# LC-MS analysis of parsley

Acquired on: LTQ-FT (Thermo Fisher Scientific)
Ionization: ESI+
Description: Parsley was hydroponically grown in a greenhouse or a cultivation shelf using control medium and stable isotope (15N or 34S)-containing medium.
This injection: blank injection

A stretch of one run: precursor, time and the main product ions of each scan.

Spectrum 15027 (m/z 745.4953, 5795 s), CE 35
m/z 295.1925: 23, 509.3494: 17, 523.1287: 16, 529.5660: 14, 573.5330: 27, 629.5295: 18, 684.6503: 15, 685.7592: 30, 687.2526: 17, 727.3817: 100

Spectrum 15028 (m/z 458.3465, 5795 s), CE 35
m/z 206.8461: 4, 238.8003: 4, 283.3447: 4, 315.1265: 10, 326.1995: 4, 347.2519: 14, 405.0713: 4, 422.3045: 6, 440.0992: 14, 441.1429: 100

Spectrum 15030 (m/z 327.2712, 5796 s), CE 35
m/z 136.9409: 6, 174.8757: 4, 183.0290: 6, 229.1979: 4, 251.1219: 8, 252.8266: 8, 255.1427: 14, 297.2476: 6, 311.2950: 100, 312.3409: 5

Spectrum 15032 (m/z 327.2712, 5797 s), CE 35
m/z 129.0030: 3, 214.0547: 6, 228.1416: 4, 250.1964: 5, 268.1089: 3, 282.1908: 5, 292.1612: 5, 297.0808: 4, 310.1980: 100, 311.1683: 6

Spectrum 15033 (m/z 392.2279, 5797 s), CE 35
m/z 123.0919: 36, 149.0206: 43, 290.9982: 24, 313.8445: 20, 320.2858: 20, 325.0463: 18, 343.1021: 60, 357.2569: 41, 374.1539: 100, 375.2270: 87

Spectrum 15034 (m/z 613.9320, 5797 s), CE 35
m/z 209.0991: 20, 265.2072: 21, 309.0970: 24, 351.1098: 25, 383.3396: 21, 481.2523: 17, 539.1112: 36, 553.4515: 21, 595.1916: 100, 596.4037: 56

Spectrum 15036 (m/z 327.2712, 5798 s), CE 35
m/z 137.0634: 5, 181.1757: 8, 183.0824: 8, 229.0016: 6, 250.9570: 13, 252.8701: 12, 255.0817: 8, 298.1732: 6, 309.2791: 5, 311.1864: 100

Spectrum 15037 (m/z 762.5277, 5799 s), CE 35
m/z 375.4393: 33, 559.5071: 88, 587.4841: 40, 607.3068: 32, 617.3087: 39, 645.3958: 35, 703.4839: 72, 717.1668: 66, 728.2122: 41, 745.2979: 100

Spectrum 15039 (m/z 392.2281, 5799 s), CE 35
m/z 150.0677: 13, 167.1194: 28, 230.2353: 18, 243.2259: 12, 309.1157: 21, 316.2786: 22, 356.4305: 23, 357.2620: 32, 374.2499: 100, 375.1965: 36

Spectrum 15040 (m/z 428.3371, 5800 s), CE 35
m/z 200.7830: 20, 271.1132: 15, 315.9453: 16, 326.1696: 14, 387.1091: 15, 392.2682: 13, 392.9777: 28, 397.1517: 63, 410.1670: 100, 411.2473: 62

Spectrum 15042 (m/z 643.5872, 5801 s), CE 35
m/z 235.1984: 27, 281.0888: 20, 307.3796: 34, 371.0791: 20, 513.4169: 24, 555.0382: 23, 593.7220: 21, 599.4543: 21, 625.0793: 61, 625.7763: 100

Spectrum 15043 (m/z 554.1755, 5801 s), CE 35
m/z 277.2744: 25, 365.1634: 34, 393.3958: 25, 493.4675: 28, 495.3752: 24, 507.3825: 30, 508.3340: 27, 535.3909: 100, 536.3790: 76, 537.3016: 30

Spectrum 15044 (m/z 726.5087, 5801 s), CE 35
m/z 399.9899: 17, 471.4650: 21, 492.4381: 18, 597.4458: 100, 637.4947: 30, 666.3926: 16, 668.3574: 18, 677.5361: 13, 708.1813: 44, 709.3212: 21

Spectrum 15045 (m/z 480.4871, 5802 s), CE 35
m/z 341.1443: 15, 379.3326: 14, 393.3137: 21, 406.3025: 22, 420.3293: 60, 422.2805: 14, 434.2462: 21, 444.3341: 25, 462.3823: 100, 463.3460: 38

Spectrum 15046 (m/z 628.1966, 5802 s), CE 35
m/z 373.1582: 36, 384.4218: 42, 477.7643: 45, 479.3796: 50, 508.6528: 38, 567.3163: 39, 592.6159: 68, 596.7062: 36, 609.4864: 92, 610.5225: 100

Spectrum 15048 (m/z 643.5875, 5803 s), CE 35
m/z 281.0984: 28, 390.1006: 28, 451.3989: 38, 471.1642: 22, 513.1741: 35, 555.4011: 39, 571.5125: 23, 583.6086: 24, 625.1108: 100, 625.7385: 38

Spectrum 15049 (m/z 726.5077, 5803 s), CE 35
m/z 339.2910: 18, 377.9413: 15, 570.1675: 16, 597.5827: 52, 641.8409: 23, 666.6389: 22, 690.8764: 18, 691.5650: 21, 708.7122: 100, 709.4966: 50

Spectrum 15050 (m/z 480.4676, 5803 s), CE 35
m/z 307.2403: 28, 377.2049: 40, 393.2337: 38, 395.4803: 43, 418.4016: 41, 422.3103: 34, 423.2821: 40, 442.4634: 26, 462.3520: 100, 463.3752: 91

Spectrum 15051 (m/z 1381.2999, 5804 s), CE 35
m/z 775.4796: 27, 1136.8807: 70, 1235.7373: 28, 1344.3754: 100

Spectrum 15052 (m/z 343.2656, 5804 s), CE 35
m/z 123.1333: 4, 183.2031: 2, 211.0698: 3, 255.1235: 3, 283.1285: 3, 287.0516: 3, 297.0942: 4, 307.2949: 2, 325.2166: 100

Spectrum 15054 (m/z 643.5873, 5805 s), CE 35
m/z 293.2106: 25, 295.1866: 30, 297.0117: 25, 339.4097: 57, 379.1988: 22, 495.2524: 23, 569.4106: 33, 578.8549: 27, 625.3755: 100, 626.1444: 69

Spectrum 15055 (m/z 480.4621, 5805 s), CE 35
m/z 203.0062: 22, 211.2061: 25, 264.9363: 17, 376.4499: 28, 418.9859: 31, 420.4599: 34, 422.0588: 19, 423.5160: 17, 462.3163: 100, 463.3420: 22

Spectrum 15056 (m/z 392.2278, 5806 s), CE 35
m/z 149.0122: 62, 166.8134: 26, 213.1991: 22, 278.9326: 24, 332.8718: 41, 343.0579: 26, 346.2016: 23, 374.2330: 100, 375.1607: 88, 377.2886: 29

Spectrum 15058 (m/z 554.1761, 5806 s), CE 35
m/z 365.3425: 32, 465.5634: 30, 479.4592: 26, 493.2228: 35, 494.1933: 36, 494.9785: 27, 507.6188: 32, 518.2390: 38, 535.2834: 100, 536.2322: 83

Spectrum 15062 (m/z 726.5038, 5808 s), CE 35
m/z 307.2803: 22, 336.2208: 16, 449.2684: 34, 597.5588: 100, 666.0494: 23, 680.3825: 23, 682.3059: 17, 691.1210: 31, 708.4719: 76, 709.3859: 43

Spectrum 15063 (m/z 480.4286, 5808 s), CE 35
m/z 276.1606: 15, 322.1525: 19, 378.1684: 10, 380.3681: 17, 392.2570: 14, 420.4268: 37, 421.4742: 19, 423.1282: 26, 435.2534: 15, 462.3860: 100

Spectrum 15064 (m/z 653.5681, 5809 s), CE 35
m/z 279.1323: 13, 351.1638: 10, 383.3978: 27, 400.6803: 10, 421.4982: 9, 463.3649: 11, 465.4138: 10, 523.2908: 14, 593.2876: 20, 635.5168: 100

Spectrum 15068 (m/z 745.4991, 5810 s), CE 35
m/z 267.1908: 31, 321.1142: 25, 489.9435: 25, 641.3182: 25, 656.9036: 45, 684.1368: 40, 685.4673: 93, 699.4755: 29, 727.0118: 77, 727.6561: 100

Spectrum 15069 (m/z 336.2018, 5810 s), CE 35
m/z 113.1043: 7, 123.0717: 19, 169.0659: 14, 195.0598: 8, 201.1319: 9, 222.1488: 8, 251.2177: 9, 278.1722: 9, 318.3925: 100, 319.2428: 20

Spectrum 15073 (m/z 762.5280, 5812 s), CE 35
m/z 383.3066: 25, 396.2811: 46, 516.5395: 23, 560.3147: 63, 589.3240: 34, 595.8149: 22, 700.8581: 39, 716.4297: 50, 743.8925: 36, 744.7794: 100

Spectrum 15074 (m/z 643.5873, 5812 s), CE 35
m/z 397.2156: 37, 459.0595: 100, 473.0576: 51, 557.6575: 58, 584.8029: 73, 587.3265: 38, 598.4661: 37, 608.8566: 92, 626.2097: 86, 627.0654: 89

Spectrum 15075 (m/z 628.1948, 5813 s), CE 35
m/z 280.2003: 35, 370.7157: 34, 424.3904: 70, 467.1642: 49, 513.4410: 34, 561.2692: 89, 567.4928: 50, 569.5298: 85, 609.3716: 43, 610.3553: 100

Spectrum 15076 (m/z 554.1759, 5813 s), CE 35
m/z 295.1821: 34, 340.9556: 44, 421.4675: 39, 465.2358: 42, 491.4861: 33, 493.2374: 69, 495.3792: 33, 535.2881: 100, 536.2702: 96, 537.3167: 60

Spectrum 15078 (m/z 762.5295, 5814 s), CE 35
m/z 255.2515: 38, 366.0361: 31, 434.5028: 36, 574.6760: 33, 618.5501: 34, 632.3268: 44, 655.3679: 35, 726.6822: 50, 732.8275: 30, 744.6160: 100

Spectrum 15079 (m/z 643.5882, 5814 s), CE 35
m/z 299.3393: 24, 350.9500: 33, 459.2714: 100, 532.5587: 44, 541.9224: 28, 598.4774: 26, 607.9742: 41, 609.3369: 62, 626.4052: 99, 627.1635: 76

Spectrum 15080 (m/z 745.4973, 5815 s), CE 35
m/z 497.4517: 30, 501.4977: 41, 561.5495: 37, 641.3315: 32, 684.6469: 37, 686.5639: 30, 710.0813: 47, 713.3293: 51, 727.1339: 100, 727.7928: 96

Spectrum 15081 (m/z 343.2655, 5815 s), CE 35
m/z 108.9751: 2, 137.0485: 3, 213.1271: 2, 255.0784: 8, 287.2273: 2, 307.2118: 11, 325.1517: 100, 326.0541: 4

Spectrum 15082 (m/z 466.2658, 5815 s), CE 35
m/z 168.9690: 27, 325.3109: 21, 365.2249: 16, 366.3478: 26, 377.2348: 20, 378.1240: 22, 406.4785: 16, 434.7319: 14, 448.3728: 100, 449.0650: 32

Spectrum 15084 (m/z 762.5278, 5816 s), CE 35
m/z 393.3889: 30, 457.3172: 38, 520.2763: 59, 625.5222: 40, 687.8235: 33, 701.4644: 50, 740.4977: 33, 744.7244: 100, 745.4897: 29, 746.5138: 61

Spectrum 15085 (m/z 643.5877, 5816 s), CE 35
m/z 344.3674: 22, 349.0488: 23, 459.3220: 37, 484.3707: 21, 498.2510: 21, 525.3259: 22, 570.2562: 22, 609.0084: 58, 626.5402: 100, 627.4319: 69

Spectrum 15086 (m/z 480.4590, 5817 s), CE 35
m/z 292.1817: 13, 374.2337: 14, 392.4546: 16, 406.1105: 14, 413.3560: 13, 420.2737: 32, 422.2306: 15, 444.9190: 39, 462.2936: 100, 463.2677: 79

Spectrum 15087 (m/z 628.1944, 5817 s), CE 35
m/z 311.1487: 64, 354.9599: 69, 375.2347: 100, 383.3194: 71, 465.2974: 90, 467.2436: 82, 479.0905: 59, 487.1072: 65, 537.2630: 62, 610.3381: 100

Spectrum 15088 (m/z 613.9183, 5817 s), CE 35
m/z 325.2754: 30, 365.3254: 32, 395.2604: 38, 525.3169: 70, 553.6092: 45, 555.2808: 37, 578.2746: 60, 595.3913: 100, 596.3323: 49, 597.2750: 52

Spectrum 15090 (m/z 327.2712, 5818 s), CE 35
m/z 97.9419: 2, 129.0232: 2, 186.2102: 2, 214.1845: 5, 228.0787: 5, 250.2367: 6, 282.1492: 4, 292.1161: 6, 297.1121: 4, 310.2197: 100

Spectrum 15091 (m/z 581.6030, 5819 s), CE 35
m/z 265.3006: 19, 363.1729: 24, 381.1440: 19, 393.2842: 21, 449.4141: 25, 481.2191: 27, 521.3862: 34, 545.4083: 21, 549.3228: 24, 563.4197: 100

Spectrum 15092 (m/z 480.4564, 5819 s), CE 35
m/z 235.1544: 24, 381.4352: 32, 391.9362: 20, 418.4388: 24, 420.3822: 75, 421.3398: 20, 423.4214: 35, 448.7167: 18, 462.3072: 94, 463.2301: 100

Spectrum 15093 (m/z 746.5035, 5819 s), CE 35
m/z 433.6702: 20, 468.6776: 21, 579.3341: 23, 627.6144: 24, 642.8171: 27, 647.4216: 23, 686.7406: 18, 727.6849: 45, 728.5391: 100, 729.7886: 30

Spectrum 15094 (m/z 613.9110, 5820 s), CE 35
m/z 309.3130: 24, 347.2240: 24, 425.2581: 25, 441.2917: 21, 455.0877: 22, 483.0379: 28, 553.2864: 31, 578.4863: 26, 595.4166: 100, 596.4167: 26

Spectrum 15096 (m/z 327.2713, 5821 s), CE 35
m/z 181.0135: 4, 183.1429: 9, 197.1815: 7, 215.2113: 5, 251.1436: 5, 252.9440: 7, 255.1689: 28, 283.2090: 5, 293.2162: 6, 311.1805: 100

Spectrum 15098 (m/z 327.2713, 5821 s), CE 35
m/z 128.9930: 3, 213.2567: 4, 214.1828: 5, 228.1479: 3, 250.2781: 7, 282.2603: 5, 292.1438: 3, 297.1048: 3, 310.1418: 100, 311.0245: 3

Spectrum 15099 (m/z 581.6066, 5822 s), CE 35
m/z 337.2231: 21, 373.3242: 33, 395.1334: 29, 408.6801: 20, 481.2257: 21, 493.1498: 24, 521.4124: 48, 562.8409: 48, 563.4871: 100, 564.3538: 49

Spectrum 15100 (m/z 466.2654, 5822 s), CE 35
m/z 308.0165: 16, 320.3326: 16, 335.9809: 11, 376.6515: 12, 379.2496: 14, 404.1381: 14, 405.4128: 13, 408.2994: 12, 447.3946: 41, 448.3787: 100

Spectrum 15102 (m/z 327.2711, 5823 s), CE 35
m/z 129.0343: 3, 213.1418: 2, 214.0609: 3, 228.2638: 3, 250.2742: 8, 282.1626: 5, 293.3354: 4, 297.0450: 3, 310.1518: 100, 310.9845: 2

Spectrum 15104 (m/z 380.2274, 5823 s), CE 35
m/z 129.0322: 7, 191.9778: 6, 212.8840: 8, 289.0679: 6, 292.1995: 12, 322.2469: 9, 335.8509: 7, 361.3498: 9, 362.3353: 100, 363.2975: 13

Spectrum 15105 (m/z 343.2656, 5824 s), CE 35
m/z 255.2217: 6, 301.2781: 5, 306.8137: 5, 308.2125: 2, 325.1782: 100

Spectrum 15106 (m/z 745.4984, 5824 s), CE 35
m/z 423.3123: 30, 513.3798: 26, 517.0868: 47, 573.5074: 49, 629.6024: 21, 685.6586: 28, 687.7154: 25, 723.5080: 18, 726.7370: 24, 727.4872: 100

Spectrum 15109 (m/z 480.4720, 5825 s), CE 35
m/z 247.2353: 11, 306.8184: 11, 308.1541: 15, 322.3802: 19, 340.4055: 15, 415.4780: 16, 422.5050: 13, 436.4428: 9, 462.3117: 100, 463.4402: 68

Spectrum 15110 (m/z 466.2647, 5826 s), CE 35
m/z 281.2840: 17, 308.0910: 17, 362.9590: 17, 378.3457: 22, 403.8559: 16, 406.3467: 25, 417.3961: 19, 447.3260: 78, 448.3130: 100, 449.3878: 30

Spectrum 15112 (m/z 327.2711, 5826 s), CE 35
m/z 137.0461: 6, 181.1077: 6, 183.1264: 13, 250.9651: 12, 252.9982: 20, 255.1519: 18, 269.1767: 4, 283.1648: 4, 297.2239: 5, 311.1858: 100

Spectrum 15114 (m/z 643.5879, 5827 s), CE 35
m/z 425.3829: 38, 455.2460: 34, 456.4832: 33, 457.3939: 32, 513.2485: 30, 555.9824: 31, 583.0913: 42, 599.3632: 35, 625.3415: 100, 626.3577: 51
